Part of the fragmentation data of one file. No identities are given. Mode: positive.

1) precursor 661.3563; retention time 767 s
- Abundant (over 40%): 661.356; 661.360
- Less abundant (10 to 40%): 661.365
- Low abundance (up to 10%): 107.967; 109.067; 111.046; 121.068; 139.076; 142.942; 455.238; 456.243; 469.163; 491.150; 493.334; 496.199; 523.338; 527.071; 615.118; 615.200; 659.294; 659.306; 659.322; 659.440

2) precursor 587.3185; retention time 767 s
- Abundant (over 40%): 587.322; 587.326
- Less abundant (10 to 40%): 587.318
- Low abundance (up to 10%): 106.075; 142.940; 177.117; 205.107; 209.114; 347.193; 385.211; 394.236; 467.375; 495.319; 501.270; 503.087; 503.360; 532.378; 532.385; 534.561; 544.294; 569.419; 569.430; 570.426; 570.868; 573.408

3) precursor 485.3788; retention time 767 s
- Abundant (over 40%): 485.385
- Less abundant (10 to 40%): 123.098; 130.163; 330.153; 418.303
- Low abundance (up to 10%): 343.133; 357.148; 483.392

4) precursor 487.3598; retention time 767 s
- Abundant (over 40%): 487.365
- Less abundant (10 to 40%): 221.142; 391.339; 471.332; 471.336; 487.358; 487.361
- Low abundance (up to 10%): 121.064; 121.066; 181.057; 231.098; 253.146; 277.219; 299.165; 314.148; 359.206; 359.209; 359.212; 359.218; 360.189; 403.229; 424.336; 427.307; 443.327; 451.362; 471.346

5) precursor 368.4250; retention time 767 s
- Abundant (over 40%): 368.429
- Less abundant (10 to 40%): 368.423
- Low abundance (up to 10%): 130.161; 198.187

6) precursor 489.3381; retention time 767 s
- Abundant (over 40%): 489.341
- Less abundant (10 to 40%): 489.338; 489.345
- Low abundance (up to 10%): 274.052

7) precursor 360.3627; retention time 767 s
- Abundant (over 40%): 360.360; 360.366
- Less abundant (10 to 40%): 360.363
- Low abundance (up to 10%): 117.072; 119.087; 268.302

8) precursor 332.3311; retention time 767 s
- Abundant (over 40%): 332.333; 332.336
- Less abundant (10 to 40%): 332.327; 332.330
- Low abundance (up to 10%): 117.071; 119.085; 119.087; 240.273

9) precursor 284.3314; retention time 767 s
- Abundant (over 40%): 284.334; 284.337
- Less abundant (10 to 40%): 284.331
- Low abundance (up to 10%): 283.309; 284.294; 284.299

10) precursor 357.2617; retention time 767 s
- Abundant (over 40%): 357.262; 357.265
- Low abundance (up to 10%): 98.985; 119.076; 199.075; 232.012; 289.161; 323.189; 325.150; 343.174

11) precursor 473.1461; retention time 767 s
- Abundant (over 40%): 107.967; 473.149; 473.152
- Less abundant (10 to 40%): 107.970; 132.989; 135.004; 175.055; 191.035; 268.967; 311.050; 322.917; 397.474; 453.291; 471.174; 471.178; 473.142; 473.145
- Low abundance (up to 10%): 98.920; 129.017; 144.045; 232.901; 304.965; 306.936; 332.889; 395.225; 397.909; 430.796; 471.168

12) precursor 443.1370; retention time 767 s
- Abundant (over 40%): 443.141
- Less abundant (10 to 40%): 107.967; 443.134; 443.137
- Low abundance (up to 10%): 96.926; 114.027; 114.032; 123.941; 128.046; 143.032; 144.043; 144.045; 189.044; 206.878; 441.157

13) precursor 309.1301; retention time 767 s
- Abundant (over 40%): 309.133
- Less abundant (10 to 40%): 173.123; 309.127; 309.130
- Low abundance (up to 10%): 212.049; 268.069

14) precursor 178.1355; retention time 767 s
- Abundant (over 40%): 178.134; 178.136
- Less abundant (10 to 40%): 108.083; 178.138
- Low abundance (up to 10%): 97.076; 97.084; 106.069; 108.082; 119.062; 120.080; 123.093; 133.080; 134.086; 135.091; 149.119; 162.035

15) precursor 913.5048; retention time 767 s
- Abundant (over 40%): 913.504; 913.509; 913.514
- Less abundant (10 to 40%): 561.449; 911.447; 911.514; 913.499; 913.518
- Low abundance (up to 10%): 171.066; 391.198; 400.833; 601.012; 660.418; 675.517; 713.490; 875.409; 911.590; 911.666

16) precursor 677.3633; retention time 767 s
- Abundant (over 40%): 677.366; 677.371
- Less abundant (10 to 40%): 609.335; 677.362
- Low abundance (up to 10%): 139.039; 147.082; 177.121; 183.104; 443.157; 471.243; 525.317; 593.173; 609.342; 610.349; 610.353; 611.361; 631.323; 635.985; 675.287; 675.385; 675.455

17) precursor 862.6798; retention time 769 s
- Abundant (over 40%): 200.238; 200.241
- Less abundant (10 to 40%): 100.114; 133.085; 200.234; 200.236; 200.243; 201.239
- Low abundance (up to 10%): 118.126; 121.003; 123.119; 131.071; 133.089; 137.096; 155.183; 200.149; 201.244; 201.253; 202.240; 589.553; 672.456; 773.633; 860.599; 860.641; 860.650

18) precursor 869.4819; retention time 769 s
- Abundant (over 40%): 869.471; 869.490
- Less abundant (10 to 40%): 185.083; 243.118; 621.231; 647.330; 650.159; 867.469; 867.483
- Low abundance (up to 10%): 648.722

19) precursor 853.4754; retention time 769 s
- Abundant (over 40%): 853.465; 853.470; 853.474; 853.479; 853.484
- Less abundant (10 to 40%): 96.925; 199.095; 467.983
- Low abundance (up to 10%): 131.033; 315.910; 428.356; 608.309; 637.241; 706.273; 762.478; 783.443; 795.226; 807.182

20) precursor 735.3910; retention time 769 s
- Abundant (over 40%): 735.390; 735.394
- Less abundant (10 to 40%): 105.072; 733.467; 735.385; 735.398
- Low abundance (up to 10%): 105.070; 106.074; 106.075; 127.039; 171.066; 217.186; 226.954; 385.180; 411.220; 422.243; 433.355; 459.398; 479.959; 521.351; 588.372; 598.171; 621.992; 635.460; 665.435; 692.457; 718.517; 733.450; 733.454; 733.522; 733.561

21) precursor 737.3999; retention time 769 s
- Abundant (over 40%): 737.401; 737.409
- Less abundant (10 to 40%): 105.077; 111.046; 735.394; 735.479
- Low abundance (up to 10%): 127.039; 142.062; 156.074; 171.097; 199.135; 337.205; 421.227; 523.103; 567.087; 573.128; 603.237; 603.354; 675.385; 700.234; 721.600; 735.402; 735.518

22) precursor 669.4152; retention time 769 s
- Abundant (over 40%): 101.061; 669.419
- Less abundant (10 to 40%): 101.060; 101.063; 173.118; 173.127; 317.234; 503.105; 507.449; 543.292; 667.454; 669.411; 669.415; 669.423
- Low abundance (up to 10%): 165.094; 390.280; 501.320; 503.094; 553.286; 609.339; 650.542

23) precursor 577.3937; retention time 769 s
- Abundant (over 40%): 577.396
- Low abundance (up to 10%): 175.112; 233.190; 296.079; 309.199; 400.248; 442.127; 494.142; 559.388; 560.386; 561.400; 575.377; 575.411

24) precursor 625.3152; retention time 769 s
- Abundant (over 40%): 625.310; 625.314; 625.318; 625.322
- Less abundant (10 to 40%): 625.306
- Low abundance (up to 10%): 97.102; 147.044; 189.051; 383.185; 411.213; 412.224; 459.181; 459.997; 491.168; 510.272; 623.245; 623.309; 623.316; 623.419

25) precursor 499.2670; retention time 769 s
- Abundant (over 40%): 499.270; 499.273
- Less abundant (10 to 40%): 102.128
- Low abundance (up to 10%): 101.071; 101.072; 107.008; 142.940; 142.945; 173.135; 358.152; 430.128; 431.121; 481.372

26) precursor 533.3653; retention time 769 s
- Abundant (over 40%): 533.367; 533.370
- Less abundant (10 to 40%): 533.363
- Low abundance (up to 10%): 142.943; 207.105; 352.246; 357.151; 362.129; 408.012; 515.275

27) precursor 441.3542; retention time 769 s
- Abundant (over 40%): 441.356; 441.359
- Less abundant (10 to 40%): 166.166; 372.166; 385.183; 408.354; 441.353
- Low abundance (up to 10%): 186.992; 386.760

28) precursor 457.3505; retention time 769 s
- Abundant (over 40%): 457.351; 457.354
- Less abundant (10 to 40%): 457.347
- Low abundance (up to 10%): 102.127; 142.942; 175.001; 195.142; 209.116; 237.998; 247.218; 291.237; 299.173; 315.160; 315.163; 316.188; 371.152; 371.158; 371.170; 372.303; 373.167; 389.138; 401.162; 441.323; 441.326; 442.329

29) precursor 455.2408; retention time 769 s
- Abundant (over 40%): 455.241; 455.244
- Less abundant (10 to 40%): 142.942; 372.172
- Low abundance (up to 10%): 199.207; 339.166; 386.188; 387.217; 413.270; 422.269; 437.348; 437.365

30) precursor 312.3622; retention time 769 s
- Abundant (over 40%): 312.364; 312.367
- Less abundant (10 to 40%): 312.361; 312.370; 312.372
- Low abundance (up to 10%): 311.887; 312.331

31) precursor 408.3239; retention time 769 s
- Abundant (over 40%): 408.322; 408.325; 408.328
- Less abundant (10 to 40%): 108.083; 109.103; 121.090; 198.149; 211.182; 211.187
- Low abundance (up to 10%): 109.104; 124.031; 124.114; 134.097; 139.124; 165.928; 197.169; 197.171; 197.766; 198.151; 199.131; 199.158; 211.180; 212.185; 221.003; 297.137; 325.138; 339.155; 339.157; 343.232; 364.291; 367.195

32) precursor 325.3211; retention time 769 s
- Abundant (over 40%): 135.087; 325.321; 325.324
- Less abundant (10 to 40%): 97.104; 308.305

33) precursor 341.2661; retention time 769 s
- Abundant (over 40%): 341.265; 341.268; 341.271
- Less abundant (10 to 40%): 105.069; 150.130; 184.174; 198.166; 211.003; 242.232; 341.262

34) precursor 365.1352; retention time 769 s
- Abundant (over 40%): 105.035; 247.071; 265.086; 319.224; 347.249; 365.130; 365.136; 365.139

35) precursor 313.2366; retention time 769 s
- Abundant (over 40%): 313.239
- Less abundant (10 to 40%): 313.236
- Low abundance (up to 10%): 105.072

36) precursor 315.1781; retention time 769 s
- Abundant (over 40%): 315.177; 315.180
- Less abundant (10 to 40%): 285.139
- Low abundance (up to 10%): 240.182

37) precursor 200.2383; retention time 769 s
- Abundant (over 40%): 200.241
- Less abundant (10 to 40%): 200.238
- Low abundance (up to 10%): 116.144; 116.146

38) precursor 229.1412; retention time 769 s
- Abundant (over 40%): 229.142; 229.144
- Less abundant (10 to 40%): 229.140
- Low abundance (up to 10%): 95.073

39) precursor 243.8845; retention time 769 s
- Abundant (over 40%): 142.970

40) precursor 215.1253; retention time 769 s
- Abundant (over 40%): 215.128
- Less abundant (10 to 40%): 123.093
- Low abundance (up to 10%): 117.898

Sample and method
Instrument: timsTOF fleX
Study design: Raw timsTOF fleX data were converted to open formats (mzML, imzML) with the TIMSCONVERT workflow to preserve ion mobility data. Samples include extracts from Penicillium atramentosum and Vibrio cholerae, alongside a methanol solvent control.
Run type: blank
Method: timsTOF fleX
Study: TIMSCONVERT Raw Data LC-TIMS-MS/MS MALDI-TIMS-qTOF-DD MAALDI-TIMS-qTOF-IMS
